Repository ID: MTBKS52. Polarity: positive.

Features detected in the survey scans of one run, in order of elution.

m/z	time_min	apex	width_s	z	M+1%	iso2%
338.556	3.85	3.0e1	6	-	-	-
609.626	3.85	1.9e1	4	-	-	-
1216.258	3.86	4.2e1	4	-	-	-
581.738	3.86	3.7e1	6	-	-	-
1795.400	3.86	3.1e1	4	-	-	-
1217.236	3.86	2.9e1	4	-	-	-
461.110	3.86	2.7e1	3	-	-	-
614.156	3.86	4.9e1	8	-	-	-
1744.476	3.86	3.5e1	2	-	-	-
584.352	3.86	3.1e1	3	-	-	-
407.171	3.86	2.4e1	5	-	-	-
123.120	3.86	1.8e1	2	-	-	-
629.160	3.86	1.7e1	4	-	-	-
1147.327	3.87	6.3e1	2	-	-	-
600.122	3.87	4.4e1	4	-	-	-
599.617	3.87	2.7e1	2	-	-	-
341.146	3.88	3.9e1	3	-	-	-
587.145	3.88	3.5e1	4	-	-	-
209.154	3.91	7.6e1	4	-	-	-
458.234	3.91	7.3e1	2	-	-	-
385.137	3.91	7.1e1	3	-	-	-
1229.253	3.91	4.2e1	5	-	-	-
102.094	3.91	2.3e1	10	-	-	-
1176.330	3.92	2.9e1	3	-	-	-
447.102	3.92	4.3e1	4	-	-	-
773.225	3.92	2.2e1	4	-	-	-
627.174	3.93	6.4e1	3	-	-	-
633.146	3.93	4.7e1	5	-	-	-
757.219	3.93	3.4e1	4	-	-	-
545.044	3.94	3.0e1	3	-	-	-
333.050	3.94	2.4e1	3	-	-	-
727.219	3.97	8.6e1	3	-	-	-
640.284	3.97	7.1e1	3	2	50	-
177.061	3.97	2.2e1	4	-	-	-
644.147	3.97	1.7e1	3	-	-	-
597.180	4.00	7.0e1	3	-	-	-
186.959	4.00	2.0e1	4	-	-	-
635.310	4.00	2.0e1	5	-	-	-
577.178	4.00	1.8e1	3	-	-	-
141.961	4.01	5.7e1	7	-	-	-
765.382	4.01	2.5e1	2	-	-	-
610.273	4.02	7.1e1	3	-	-	-
130.969	4.02	3.6e1	10	-	-	-
406.199	4.02	3.1e1	2	-	-	-
191.148	4.03	6.2e1	2	-	-	-
370.044	4.03	1.7e1	3	-	-	-
127.079	4.03	4.9e1	2	-	-	-
186.964	4.03	2.3e1	8	-	-	-
660.827	4.04	4.7e1	3	-	-	-
664.102	4.05	4.1e1	4	-	-	-
603.118	4.05	2.8e1	4	-	-	-
587.142	4.06	5.6e1	3	-	-	-
445.124	4.06	2.2e1	3	-	-	-
956.142	4.07	6.9e1	3	-	-	-
957.150	4.07	6.9e1	3	-	-	-
788.231	4.09	5.2e1	5	-	-	-
613.161	4.10	3.4e1	7	-	-	-
610.275	4.11	6.5e1	6	-	-	-
840.101	4.11	3.7e1	3	-	-	-
1178.208	4.11	2.6e1	3	-	-	-
465.108	4.11	2.2e1	4	-	-	-
447.102	4.12	5.3e1	3	-	-	-
322.186	4.12	5.2e1	3	-	-	-
581.167	4.12	3.8e1	3	-	-	-
141.965	4.12	3.4e1	5	-	-	-
435.148	4.12	1.9e1	3	-	-	-
151.041	4.13	6.3e1	3	-	-	-
159.107	4.14	5.6e1	3	-	-	-
130.969	4.14	2.8e1	4	-	-	-
335.136	4.14	2.1e1	2	-	-	-
461.262	4.14	2.4e1	4	-	-	-
587.156	4.15	5.9e1	4	-	-	-
445.120	4.15	4.2e1	3	-	-	-
568.526	4.15	3.4e1	3	-	-	-
956.148	4.15	2.5e1	4	-	-	-
1695.485	4.16	8.4e1	3	1	47	-
592.123	4.16	6.4e1	4	2	63	-
619.080	4.16	6.1e1	5	-	-	-
1747.404	4.16	5.1e1	3	-	-	-
566.875	4.16	4.4e1	4	-	-	-
603.126	4.16	3.7e1	6	-	-	-
141.059	4.16	2.4e1	3	-	-	-
102.094	4.16	2.2e1	15	-	-	-
1185.259	4.17	3.9e1	2	-	-	-
1151.307	4.17	3.8e1	4	-	-	-
111.025	4.17	2.4e1	4	-	-	-
901.182	4.17	1.7e1	3	-	-	-
181.054	4.19	7.6e1	4	-	-	-
593.138	4.19	5.1e1	2	-	-	-
665.250	4.20	1.9e1	3	-	-	-
111.020	4.22	2.4e1	3	-	-	-
757.231	4.23	8.3e1	4	1	44	-
613.182	4.23	1.9e1	3	-	-	-
593.160	4.25	4.7e1	5	-	-	-
186.961	4.25	2.9e1	5	-	-	-
592.266	4.25	2.4e1	4	-	-	-
235.555	4.25	7.4e1	2	-	-	-
617.160	4.28	6.4e1	5	-	-	-
597.417	4.28	5.8e1	4	-	-	-
325.050	4.28	2.2e1	6	-	-	-
1189.333	4.29	8.2e1	3	-	-	-
1783.514	4.29	7.9e1	2	-	-	-
1837.436	4.29	5.3e1	3	-	-	-
1211.328	4.29	5.2e1	2	-	-	-
594.166	4.29	4.7e1	7	-	-	-
633.135	4.29	4.5e1	5	-	-	-
533.173	4.29	3.7e1	6	-	-	-
529.051	4.29	3.4e1	4	-	-	-
636.259	4.30	5.2e1	2	-	-	-
945.678	4.30	2.0e1	4	2	75	-
653.094	4.30	1.8e1	3	-	-	-
536.235	4.30	6.5e1	3	-	-	-
339.083	4.31	5.9e1	4	-	-	-
577.161	4.32	7.7e1	4	-	-	-
593.167	4.36	6.7e1	4	-	-	-
608.970	4.36	3.2e1	3	3	119	-
111.983	4.36	1.7e1	4	-	-	-
449.126	4.36	2.1e1	6	-	-	-
105.035	4.38	7.2e1	3	-	-	-
147.045	4.38	2.1e1	2	-	-	-
337.066	4.39	8.6e1	3	-	-	-
518.228	4.39	4.9e1	5	-	-	-
1514.418	4.39	3.5e1	2	1	69	-
537.229	4.39	2.0e1	4	-	-	-
1544.426	4.40	3.4e1	3	-	-	-
772.219	4.41	2.8e1	3	-	-	-
841.140	4.41	5.4e1	4	-	-	-
626.771	4.42	7.7e1	3	-	-	-
1303.292	4.42	7.3e1	3	-	-	-
647.172	4.42	6.0e1	3	-	-	-
373.247	4.42	4.6e1	4	-	-	-
1464.330	4.42	3.7e1	2	-	-	-
1305.298	4.42	2.7e1	3	-	-	-
801.195	4.43	6.4e1	3	-	-	-
785.208	4.43	4.6e1	4	-	-	-
802.210	4.43	3.7e1	3	-	-	-
648.186	4.43	2.8e1	4	-	-	-
809.208	4.43	2.2e1	5	-	-	-
840.132	4.44	4.0e1	5	-	-	-
1467.321	4.44	2.2e1	3	-	-	-
565.166	4.45	6.5e1	6	-	-	-
102.093	4.46	1.9e1	15	-	-	-
804.433	4.47	2.9e1	3	-	-	-
197.119	4.47	2.6e1	3	-	-	-
155.040	4.47	2.6e1	4	-	-	-
249.115	4.47	5.7e1	3	-	-	-
580.183	4.47	4.0e1	7	-	-	-
736.756	4.48	7.0e1	4	3	115	-
186.961	4.48	2.6e1	6	-	-	-
496.230	4.49	7.7e1	3	-	-	-
737.416	4.49	6.1e1	4	-	-	-
612.176	4.49	3.5e1	6	-	-	-
594.161	4.50	2.8e1	7	-	-	-
339.084	4.50	2.2e1	3	-	-	-
802.245	4.51	5.4e1	4	-	-	-
130.970	4.51	4.2e1	7	-	-	-
536.241	4.52	5.6e1	5	-	-	-
332.224	4.52	8.5e1	3	-	-	-
597.192	4.53	4.8e1	10	-	-	-
201.124	4.53	2.2e1	6	-	-	-
668.152	4.53	1.8e1	4	-	-	-
581.176	4.54	2.3e1	4	-	-	-
778.101	4.54	1.8e1	3	-	-	-
158.965	4.56	8.0e1	39	-	-	-
496.234	4.57	8.4e1	5	-	-	-
772.359	4.57	2.5e1	6	-	-	-
577.164	4.57	6.7e1	7	-	-	-
113.967	4.57	5.3e1	27	-	-	-
128.956	4.57	4.2e1	13	-	-	-
497.221	4.57	2.4e1	3	-	-	-
758.213	4.58	8.3e1	3	-	-	-
143.123	4.59	3.0e1	3	-	-	-
612.184	4.59	2.7e1	7	-	-	-
461.772	4.60	7.0e1	3	2	62	-
536.235	4.60	2.9e1	3	-	-	-
756.329	4.60	2.8e1	7	-	-	-
565.173	4.61	2.6e1	3	-	-	-
370.252	4.62	7.3e1	3	-	-	-
356.237	4.62	4.5e1	3	-	-	-
607.180	4.62	4.1e1	2	-	-	-
107.073	4.62	1.9e1	3	-	-	-
581.166	4.63	8.2e1	4	-	-	-
163.137	4.63	5.9e1	4	-	-	-
363.150	4.63	4.9e1	5	-	-	-
481.244	4.63	2.7e1	5	-	-	-
193.088	4.64	4.9e1	4	-	-	-
137.063	4.65	8.3e1	3	-	-	-
625.179	4.65	8.2e1	4	-	-	-
543.190	4.65	5.1e1	2	-	-	-
559.169	4.65	4.3e1	3	-	-	-
359.147	4.65	3.7e1	3	-	-	-
609.190	4.66	8.6e1	4	-	-	-
186.965	4.67	2.5e1	8	-	-	-
165.059	4.68	7.0e1	3	-	-	-
578.163	4.68	4.5e1	7	-	-	-
289.995	4.68	4.0e1	4	-	-	-
344.261	4.68	3.8e1	3	-	-	-
545.203	4.68	2.6e1	2	-	-	-
856.212	4.68	1.8e1	3	-	-	-
540.255	4.69	5.1e1	3	-	-	-
